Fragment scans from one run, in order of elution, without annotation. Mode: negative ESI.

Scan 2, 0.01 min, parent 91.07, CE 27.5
m/z 90.94, Int. 999 | m/z 88.88, Int. 35 | m/z 70.98, Int. 88 | m/z 59.02, Int. 48

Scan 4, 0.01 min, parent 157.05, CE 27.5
m/z 157.01, Int. 999 | m/z 139.10, Int. 37 | m/z 138.48, Int. 29 | m/z 129.09, Int. 6 | m/z 126.99, Int. 15 | m/z 126.24, Int. 11
m/z 112.99, Int. 95 | m/z 111.86, Int. 15 | m/z 111.07, Int. 21 | m/z 59.08, Int. 6

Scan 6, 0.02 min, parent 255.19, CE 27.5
m/z 255.16, Int. 509 | m/z 246.12, Int. 109 | m/z 237.86, Int. 81 | m/z 236.88, Int. 999 | m/z 235.96, Int. 206 | m/z 232.87, Int. 258
m/z 228.29, Int. 93 | m/z 211.05, Int. 254 | m/z 196.97, Int. 56 | m/z 165.20, Int. 81

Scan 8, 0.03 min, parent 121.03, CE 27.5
m/z 121.01, Int. 999 | m/z 76.93, Int. 26

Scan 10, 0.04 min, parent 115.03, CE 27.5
m/z 114.92, Int. 999 | m/z 97.09, Int. 25 | m/z 70.91, Int. 9

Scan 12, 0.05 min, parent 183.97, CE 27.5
m/z 166.16, Int. 220 | m/z 165.02, Int. 999 | m/z 140.05, Int. 125 | m/z 139.13, Int. 473 | m/z 138.52, Int. 189 | m/z 125.05, Int. 245
m/z 109.02, Int. 110 | m/z 100.92, Int. 261 | m/z 93.12, Int. 92 | m/z 89.01, Int. 435

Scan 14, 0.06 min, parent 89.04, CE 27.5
m/z 88.92, Int. 999 | m/z 88.07, Int. 79

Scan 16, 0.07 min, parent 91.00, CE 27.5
m/z 90.96, Int. 999 | m/z 88.98, Int. 34 | m/z 70.92, Int. 82 | m/z 58.97, Int. 50

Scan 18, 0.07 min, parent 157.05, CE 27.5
m/z 157.08, Int. 999 | m/z 138.87, Int. 78 | m/z 128.56, Int. 14 | m/z 112.91, Int. 46 | m/z 111.92, Int. 11 | m/z 110.90, Int. 19
m/z 85.10, Int. 7

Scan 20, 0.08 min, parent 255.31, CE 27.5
m/z 255.37, Int. 503 | m/z 240.11, Int. 42 | m/z 238.06, Int. 94 | m/z 236.92, Int. 999 | m/z 236.19, Int. 182 | m/z 227.09, Int. 39
m/z 225.41, Int. 49 | m/z 210.96, Int. 88 | m/z 157.26, Int. 35 | m/z 113.09, Int. 37

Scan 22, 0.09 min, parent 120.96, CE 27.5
m/z 121.01, Int. 999 | m/z 92.95, Int. 6 | m/z 77.03, Int. 47

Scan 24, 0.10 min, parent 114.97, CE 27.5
m/z 114.96, Int. 999 | m/z 97.03, Int. 30 | m/z 87.04, Int. 7 | m/z 71.00, Int. 15

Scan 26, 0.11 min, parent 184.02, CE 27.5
m/z 166.03, Int. 138 | m/z 165.06, Int. 774 | m/z 155.06, Int. 173 | m/z 140.99, Int. 151 | m/z 140.10, Int. 175 | m/z 139.08, Int. 999
m/z 100.93, Int. 250 | m/z 93.01, Int. 140 | m/z 89.08, Int. 456 | m/z 68.87, Int. 266

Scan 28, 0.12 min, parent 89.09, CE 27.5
m/z 89.01, Int. 999 | m/z 88.11, Int. 134

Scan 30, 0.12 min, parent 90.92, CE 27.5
m/z 90.82, Int. 999 | m/z 89.00, Int. 43 | m/z 70.96, Int. 94 | m/z 58.92, Int. 55

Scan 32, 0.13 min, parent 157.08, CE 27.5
m/z 157.07, Int. 999 | m/z 138.96, Int. 48 | m/z 138.08, Int. 22 | m/z 127.93, Int. 9 | m/z 127.11, Int. 10 | m/z 114.95, Int. 8
m/z 113.90, Int. 8 | m/z 112.94, Int. 130 | m/z 98.99, Int. 8 | m/z 93.91, Int. 8

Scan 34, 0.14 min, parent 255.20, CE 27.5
m/z 255.05, Int. 259 | m/z 246.89, Int. 167 | m/z 245.93, Int. 78 | m/z 244.93, Int. 74 | m/z 237.77, Int. 168 | m/z 236.84, Int. 999
m/z 233.73, Int. 74 | m/z 225.30, Int. 69 | m/z 211.01, Int. 75 | m/z 193.05, Int. 73

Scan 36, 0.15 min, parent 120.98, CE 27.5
m/z 120.91, Int. 999 | m/z 77.06, Int. 20

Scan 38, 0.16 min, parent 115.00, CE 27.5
m/z 114.93, Int. 999 | m/z 96.93, Int. 13 | m/z 87.01, Int. 6 | m/z 71.05, Int. 19

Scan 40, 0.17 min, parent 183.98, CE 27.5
m/z 165.10, Int. 999 | m/z 155.03, Int. 267 | m/z 153.01, Int. 199 | m/z 139.88, Int. 196 | m/z 138.98, Int. 874 | m/z 137.06, Int. 123
m/z 113.97, Int. 170 | m/z 111.09, Int. 211 | m/z 108.98, Int. 194 | m/z 88.94, Int. 484

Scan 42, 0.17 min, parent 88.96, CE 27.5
m/z 89.02, Int. 999 | m/z 71.03, Int. 7

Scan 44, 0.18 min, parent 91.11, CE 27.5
m/z 91.00, Int. 999 | m/z 88.98, Int. 38 | m/z 70.94, Int. 91 | m/z 58.93, Int. 43

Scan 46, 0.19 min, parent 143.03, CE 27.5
m/z 143.03, Int. 999 | m/z 128.13, Int. 6 | m/z 125.02, Int. 39 | m/z 115.03, Int. 6 | m/z 111.80, Int. 12 | m/z 101.88, Int. 8
m/z 99.17, Int. 50 | m/z 97.94, Int. 7 | m/z 82.98, Int. 16 | m/z 71.11, Int. 11

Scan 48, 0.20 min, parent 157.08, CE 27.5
m/z 157.04, Int. 999 | m/z 140.09, Int. 5 | m/z 138.99, Int. 61 | m/z 137.88, Int. 15 | m/z 129.14, Int. 5 | m/z 114.05, Int. 12
m/z 112.89, Int. 93 | m/z 111.06, Int. 9 | m/z 101.08, Int. 7 | m/z 70.94, Int. 6

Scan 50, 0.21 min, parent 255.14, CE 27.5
m/z 255.28, Int. 187 | m/z 246.01, Int. 107 | m/z 244.86, Int. 71 | m/z 237.82, Int. 126 | m/z 236.88, Int. 999 | m/z 235.89, Int. 170
m/z 227.38, Int. 119 | m/z 211.03, Int. 77 | m/z 209.12, Int. 51 | m/z 195.10, Int. 51

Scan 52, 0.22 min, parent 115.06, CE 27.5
m/z 114.94, Int. 999 | m/z 96.92, Int. 29 | m/z 85.05, Int. 5 | m/z 72.97, Int. 7 | m/z 70.93, Int. 32

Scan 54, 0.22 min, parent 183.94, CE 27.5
m/z 165.07, Int. 999 | m/z 155.01, Int. 111 | m/z 139.97, Int. 286 | m/z 139.13, Int. 819 | m/z 125.15, Int. 129 | m/z 112.93, Int. 138
m/z 97.06, Int. 178 | m/z 93.05, Int. 190 | m/z 89.01, Int. 669 | m/z 68.92, Int. 302

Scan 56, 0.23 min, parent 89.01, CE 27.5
m/z 88.88, Int. 999 | m/z 87.91, Int. 38

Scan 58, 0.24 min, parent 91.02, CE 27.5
m/z 90.91, Int. 999 | m/z 88.98, Int. 37 | m/z 70.98, Int. 50 | m/z 58.99, Int. 62

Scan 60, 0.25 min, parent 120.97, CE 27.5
m/z 121.00, Int. 999 | m/z 77.04, Int. 26

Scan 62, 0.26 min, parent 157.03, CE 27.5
m/z 157.07, Int. 999 | m/z 138.99, Int. 68 | m/z 138.33, Int. 12 | m/z 128.02, Int. 7 | m/z 113.11, Int. 58 | m/z 110.99, Int. 8

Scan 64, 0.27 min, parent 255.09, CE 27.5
m/z 255.27, Int. 351 | m/z 248.40, Int. 29 | m/z 247.05, Int. 35 | m/z 246.45, Int. 75 | m/z 240.88, Int. 161 | m/z 238.04, Int. 164
m/z 236.88, Int. 999 | m/z 233.06, Int. 50 | m/z 232.11, Int. 31 | m/z 210.89, Int. 57

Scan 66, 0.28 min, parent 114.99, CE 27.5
m/z 114.98, Int. 999 | m/z 97.00, Int. 9 | m/z 70.91, Int. 5

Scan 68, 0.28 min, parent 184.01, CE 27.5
m/z 167.03, Int. 128 | m/z 166.17, Int. 240 | m/z 165.03, Int. 999 | m/z 155.22, Int. 153 | m/z 139.96, Int. 188 | m/z 138.99, Int. 731
m/z 119.08, Int. 113 | m/z 109.10, Int. 165 | m/z 101.09, Int. 195 | m/z 88.93, Int. 739

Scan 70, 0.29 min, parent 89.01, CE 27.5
m/z 88.91, Int. 999 | m/z 88.08, Int. 53

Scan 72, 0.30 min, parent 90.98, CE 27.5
m/z 90.95, Int. 999 | m/z 89.06, Int. 49 | m/z 70.92, Int. 57 | m/z 59.01, Int. 49

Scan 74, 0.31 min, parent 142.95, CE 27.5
m/z 143.05, Int. 999 | m/z 124.93, Int. 30 | m/z 123.98, Int. 23 | m/z 115.00, Int. 13 | m/z 114.13, Int. 11 | m/z 99.03, Int. 66
m/z 83.05, Int. 8 | m/z 81.13, Int. 11

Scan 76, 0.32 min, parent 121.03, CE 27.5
m/z 120.96, Int. 999 | m/z 92.93, Int. 10 | m/z 77.07, Int. 36

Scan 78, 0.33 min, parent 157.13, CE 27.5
m/z 156.98, Int. 999 | m/z 138.97, Int. 67 | m/z 137.99, Int. 7 | m/z 128.85, Int. 12 | m/z 126.84, Int. 7 | m/z 114.04, Int. 11
m/z 112.92, Int. 59 | m/z 98.99, Int. 11 | m/z 97.01, Int. 6 | m/z 95.06, Int. 10

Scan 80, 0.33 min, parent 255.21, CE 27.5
m/z 255.13, Int. 193 | m/z 247.03, Int. 109 | m/z 246.10, Int. 111 | m/z 245.28, Int. 63 | m/z 237.87, Int. 46 | m/z 236.89, Int. 999
m/z 236.03, Int. 182 | m/z 233.89, Int. 74 | m/z 220.93, Int. 60 | m/z 211.03, Int. 55

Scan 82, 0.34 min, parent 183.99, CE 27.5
m/z 165.98, Int. 152 | m/z 165.00, Int. 812 | m/z 141.03, Int. 232 | m/z 138.99, Int. 999 | m/z 124.93, Int. 124 | m/z 112.94, Int. 130
m/z 108.99, Int. 250 | m/z 101.04, Int. 201 | m/z 89.04, Int. 403 | m/z 69.02, Int. 122

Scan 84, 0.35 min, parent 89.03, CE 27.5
m/z 88.94, Int. 999 | m/z 87.84, Int. 65

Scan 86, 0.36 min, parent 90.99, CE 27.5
m/z 90.97, Int. 999 | m/z 88.93, Int. 37 | m/z 71.04, Int. 108 | m/z 58.96, Int. 68

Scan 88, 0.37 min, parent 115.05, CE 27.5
m/z 114.95, Int. 999 | m/z 97.03, Int. 17 | m/z 71.28, Int. 20

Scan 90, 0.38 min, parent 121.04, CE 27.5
m/z 120.91, Int. 999 | m/z 76.95, Int. 33

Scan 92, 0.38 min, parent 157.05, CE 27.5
m/z 157.03, Int. 999 | m/z 139.04, Int. 32 | m/z 115.07, Int. 9 | m/z 114.05, Int. 22 | m/z 112.94, Int. 49 | m/z 112.08, Int. 10
m/z 101.04, Int. 9 | m/z 95.09, Int. 13 | m/z 85.07, Int. 9 | m/z 56.99, Int. 14

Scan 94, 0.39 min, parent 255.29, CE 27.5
m/z 255.21, Int. 264 | m/z 245.65, Int. 124 | m/z 237.82, Int. 67 | m/z 236.95, Int. 999 | m/z 235.70, Int. 87 | m/z 211.97, Int. 81
m/z 211.28, Int. 165 | m/z 210.67, Int. 150 | m/z 192.28, Int. 55 | m/z 154.19, Int. 57

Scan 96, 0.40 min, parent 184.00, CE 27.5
m/z 166.01, Int. 158 | m/z 164.96, Int. 598 | m/z 153.19, Int. 201 | m/z 140.98, Int. 158 | m/z 139.96, Int. 250 | m/z 138.96, Int. 999
m/z 125.07, Int. 120 | m/z 100.95, Int. 172 | m/z 89.00, Int. 661 | m/z 73.04, Int. 177

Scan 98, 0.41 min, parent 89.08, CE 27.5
m/z 88.91, Int. 999 | m/z 88.17, Int. 105

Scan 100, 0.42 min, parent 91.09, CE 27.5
m/z 90.89, Int. 999 | m/z 88.91, Int. 24 | m/z 70.99, Int. 49 | m/z 58.97, Int. 68

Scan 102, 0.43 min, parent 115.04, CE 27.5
m/z 114.98, Int. 999 | m/z 70.97, Int. 9

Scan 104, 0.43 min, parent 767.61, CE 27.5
m/z 749.37, Int. 574 | m/z 740.06, Int. 999 | m/z 735.62, Int. 322 | m/z 726.89, Int. 423 | m/z 722.28, Int. 340 | m/z 714.11, Int. 248
m/z 708.44, Int. 140 | m/z 605.01, Int. 133 | m/z 528.92, Int. 167

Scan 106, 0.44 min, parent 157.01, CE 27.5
m/z 157.02, Int. 999 | m/z 139.11, Int. 39 | m/z 138.48, Int. 26 | m/z 129.01, Int. 6 | m/z 112.89, Int. 84 | m/z 97.01, Int. 15
m/z 85.11, Int. 7 | m/z 72.97, Int. 6

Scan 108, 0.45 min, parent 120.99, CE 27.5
m/z 120.92, Int. 999 | m/z 92.99, Int. 6 | m/z 76.86, Int. 20

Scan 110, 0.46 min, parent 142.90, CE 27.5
m/z 143.01, Int. 999 | m/z 125.03, Int. 57 | m/z 115.18, Int. 15 | m/z 112.90, Int. 11 | m/z 110.98, Int. 8 | m/z 99.08, Int. 76
m/z 98.31, Int. 19 | m/z 96.92, Int. 10 | m/z 87.00, Int. 7 | m/z 70.91, Int. 13

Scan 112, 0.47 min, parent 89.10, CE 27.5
m/z 88.94, Int. 999 | m/z 88.09, Int. 78

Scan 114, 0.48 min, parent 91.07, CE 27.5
m/z 90.88, Int. 999 | m/z 88.98, Int. 45 | m/z 70.93, Int. 78 | m/z 59.02, Int. 60

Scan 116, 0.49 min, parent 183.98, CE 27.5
m/z 165.07, Int. 941 | m/z 154.99, Int. 191 | m/z 153.19, Int. 170 | m/z 140.07, Int. 174 | m/z 139.12, Int. 999 | m/z 125.02, Int. 215
m/z 108.92, Int. 514 | m/z 96.99, Int. 213 | m/z 94.10, Int. 184 | m/z 89.04, Int. 725

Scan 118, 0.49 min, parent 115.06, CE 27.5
m/z 114.94, Int. 999 | m/z 96.90, Int. 17 | m/z 70.98, Int. 11

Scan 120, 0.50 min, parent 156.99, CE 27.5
m/z 157.08, Int. 999 | m/z 140.07, Int. 5 | m/z 138.97, Int. 31 | m/z 128.91, Int. 11 | m/z 126.20, Int. 13 | m/z 116.89, Int. 8
m/z 112.99, Int. 63 | m/z 110.92, Int. 11 | m/z 98.98, Int. 6 | m/z 58.95, Int. 7

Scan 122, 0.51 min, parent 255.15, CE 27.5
m/z 255.43, Int. 135 | m/z 246.02, Int. 103 | m/z 239.33, Int. 45 | m/z 236.86, Int. 999 | m/z 236.02, Int. 155 | m/z 225.14, Int. 110
m/z 211.19, Int. 147 | m/z 210.36, Int. 59 | m/z 208.79, Int. 47 | m/z 192.29, Int. 50

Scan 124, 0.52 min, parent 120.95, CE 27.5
m/z 120.97, Int. 999 | m/z 93.04, Int. 14 | m/z 77.00, Int. 48

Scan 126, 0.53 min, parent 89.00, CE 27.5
m/z 88.88, Int. 999 | m/z 87.85, Int. 52

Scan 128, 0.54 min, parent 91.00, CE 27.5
m/z 90.97, Int. 999 | m/z 88.97, Int. 34 | m/z 70.99, Int. 82 | m/z 58.90, Int. 43

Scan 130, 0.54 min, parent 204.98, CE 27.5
m/z 205.16, Int. 15 | m/z 186.94, Int. 747 | m/z 176.03, Int. 11 | m/z 161.10, Int. 89 | m/z 160.09, Int. 12 | m/z 143.02, Int. 15
m/z 130.96, Int. 13 | m/z 125.95, Int. 19 | m/z 124.97, Int. 999 | m/z 101.10, Int. 19

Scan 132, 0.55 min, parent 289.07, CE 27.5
m/z 270.96, Int. 999

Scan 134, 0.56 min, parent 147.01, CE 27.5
m/z 146.93, Int. 49 | m/z 129.00, Int. 999

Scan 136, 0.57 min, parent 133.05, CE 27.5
m/z 132.98, Int. 999 | m/z 114.93, Int. 480 | m/z 87.03, Int. 15 | m/z 70.98, Int. 12

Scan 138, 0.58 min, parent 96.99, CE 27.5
m/z 97.01, Int. 999 | m/z 79.03, Int. 11

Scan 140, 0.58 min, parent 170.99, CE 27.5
m/z 171.00, Int. 41 | m/z 152.96, Int. 28 | m/z 78.83, Int. 999

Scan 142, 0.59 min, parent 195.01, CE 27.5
m/z 177.04, Int. 999 | m/z 96.98, Int. 30

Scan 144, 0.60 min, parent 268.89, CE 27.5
m/z 250.93, Int. 33 | m/z 171.01, Int. 999 | m/z 96.85, Int. 12

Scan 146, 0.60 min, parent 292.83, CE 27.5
m/z 194.87, Int. 999

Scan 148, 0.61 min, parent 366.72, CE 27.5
m/z 268.97, Int. 999

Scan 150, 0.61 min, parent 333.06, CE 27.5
m/z 241.98, Int. 36 | m/z 241.01, Int. 579 | m/z 171.09, Int. 15 | m/z 153.98, Int. 27 | m/z 152.92, Int. 999

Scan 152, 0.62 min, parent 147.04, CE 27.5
m/z 146.98, Int. 52 | m/z 128.97, Int. 60 | m/z 127.95, Int. 999 | m/z 102.08, Int. 37

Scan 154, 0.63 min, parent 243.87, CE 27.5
m/z 224.99, Int. 11 | m/z 199.57, Int. 195 | m/z 198.47, Int. 33 | m/z 182.05, Int. 175 | m/z 181.40, Int. 85 | m/z 180.25, Int. 11
m/z 145.98, Int. 999 | m/z 127.97, Int. 29 | m/z 96.88, Int. 282

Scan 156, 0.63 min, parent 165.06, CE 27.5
m/z 164.99, Int. 108 | m/z 147.00, Int. 999 | m/z 128.99, Int. 228 | m/z 98.98, Int. 12 | m/z 84.98, Int. 17 | m/z 74.91, Int. 49

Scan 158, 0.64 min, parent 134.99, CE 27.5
m/z 134.97, Int. 999 | m/z 116.94, Int. 306 | m/z 90.93, Int. 34 | m/z 88.94, Int. 27 | m/z 74.90, Int. 137

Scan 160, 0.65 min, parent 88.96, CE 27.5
m/z 89.08, Int. 999 | m/z 88.02, Int. 102

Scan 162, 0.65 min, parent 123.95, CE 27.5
m/z 124.06, Int. 999

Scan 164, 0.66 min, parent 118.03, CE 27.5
m/z 118.08, Int. 999 | m/z 73.98, Int. 75 | m/z 72.99, Int. 9

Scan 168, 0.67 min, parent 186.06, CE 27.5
m/z 167.95, Int. 434 | m/z 167.04, Int. 999 | m/z 165.98, Int. 493 | m/z 148.06, Int. 417 | m/z 147.07, Int. 463 | m/z 146.16, Int. 162
m/z 123.95, Int. 362 | m/z 117.93, Int. 234 | m/z 92.01, Int. 221 | m/z 91.02, Int. 174

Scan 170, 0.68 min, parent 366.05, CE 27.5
m/z 348.13, Int. 39 | m/z 305.93, Int. 55 | m/z 280.88, Int. 43 | m/z 276.07, Int. 99 | m/z 186.02, Int. 285 | m/z 185.04, Int. 137
m/z 184.27, Int. 47 | m/z 178.94, Int. 999 | m/z 161.06, Int. 44 | m/z 143.01, Int. 45

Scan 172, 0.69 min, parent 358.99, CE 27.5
m/z 315.15, Int. 233 | m/z 314.12, Int. 124 | m/z 274.94, Int. 344 | m/z 273.95, Int. 999 | m/z 273.18, Int. 426 | m/z 242.07, Int. 235
m/z 238.94, Int. 287 | m/z 220.86, Int. 360 | m/z 191.83, Int. 120 | m/z 178.99, Int. 266

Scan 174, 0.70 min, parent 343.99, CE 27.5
m/z 179.00, Int. 11 | m/z 164.17, Int. 999

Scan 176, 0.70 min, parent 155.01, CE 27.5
m/z 154.98, Int. 999 | m/z 137.05, Int. 192 | m/z 136.04, Int. 46 | m/z 109.07, Int. 679

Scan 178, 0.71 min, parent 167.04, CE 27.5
m/z 166.95, Int. 999 | m/z 125.02, Int. 9 | m/z 123.96, Int. 351

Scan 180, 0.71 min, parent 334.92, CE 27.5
m/z 166.99, Int. 999

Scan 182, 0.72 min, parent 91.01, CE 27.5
m/z 91.05, Int. 999 | m/z 89.04, Int. 31 | m/z 71.10, Int. 29 | m/z 59.07, Int. 20

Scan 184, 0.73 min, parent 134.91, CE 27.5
m/z 135.04, Int. 65 | m/z 90.95, Int. 999

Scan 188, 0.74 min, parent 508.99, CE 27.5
m/z 166.95, Int. 999

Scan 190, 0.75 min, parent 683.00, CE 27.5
m/z 623.04, Int. 151 | m/z 622.41, Int. 34 | m/z 604.67, Int. 36 | m/z 520.79, Int. 27 | m/z 502.75, Int. 102 | m/z 340.93, Int. 999
m/z 323.03, Int. 40 | m/z 280.96, Int. 66 | m/z 262.96, Int. 25 | m/z 221.11, Int. 37

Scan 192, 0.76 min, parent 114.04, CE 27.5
m/z 114.07, Int. 999

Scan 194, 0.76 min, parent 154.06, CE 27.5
m/z 153.95, Int. 999 | m/z 136.99, Int. 123 | m/z 135.96, Int. 128 | m/z 117.98, Int. 5 | m/z 110.04, Int. 10 | m/z 109.00, Int. 13
m/z 93.02, Int. 11

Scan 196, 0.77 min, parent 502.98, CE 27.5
m/z 484.92, Int. 633 | m/z 467.06, Int. 37 | m/z 443.12, Int. 30 | m/z 425.17, Int. 999 | m/z 281.05, Int. 214 | m/z 280.38, Int. 54
m/z 263.07, Int. 113 | m/z 262.46, Int. 40 | m/z 221.09, Int. 222 | m/z 178.99, Int. 112

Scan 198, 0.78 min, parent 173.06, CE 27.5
m/z 156.04, Int. 148 | m/z 131.03, Int. 999 | m/z 128.97, Int. 17 | m/z 111.03, Int. 20

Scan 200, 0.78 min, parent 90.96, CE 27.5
m/z 90.96, Int. 999 | m/z 88.93, Int. 34 | m/z 71.04, Int. 62 | m/z 58.92, Int. 44

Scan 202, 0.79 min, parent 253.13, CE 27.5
m/z 178.88, Int. 999 | m/z 160.97, Int. 449 | m/z 150.90, Int. 114 | m/z 143.05, Int. 350 | m/z 130.97, Int. 120 | m/z 118.95, Int. 349
m/z 112.96, Int. 236 | m/z 100.94, Int. 364 | m/z 90.98, Int. 126 | m/z 88.98, Int. 278

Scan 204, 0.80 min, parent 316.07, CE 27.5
m/z 298.05, Int. 48 | m/z 268.16, Int. 145 | m/z 256.00, Int. 20 | m/z 226.03, Int. 999 | m/z 153.95, Int. 377

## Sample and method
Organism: Rattus norvegicus
Acquired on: Thermo Q Exactive Orbitrap
Material: brain tissue
Method: negative mode, reversed phase C18-PFP
This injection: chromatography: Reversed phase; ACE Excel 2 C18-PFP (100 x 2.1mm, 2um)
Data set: Cocaine administration and withdrawal
Repository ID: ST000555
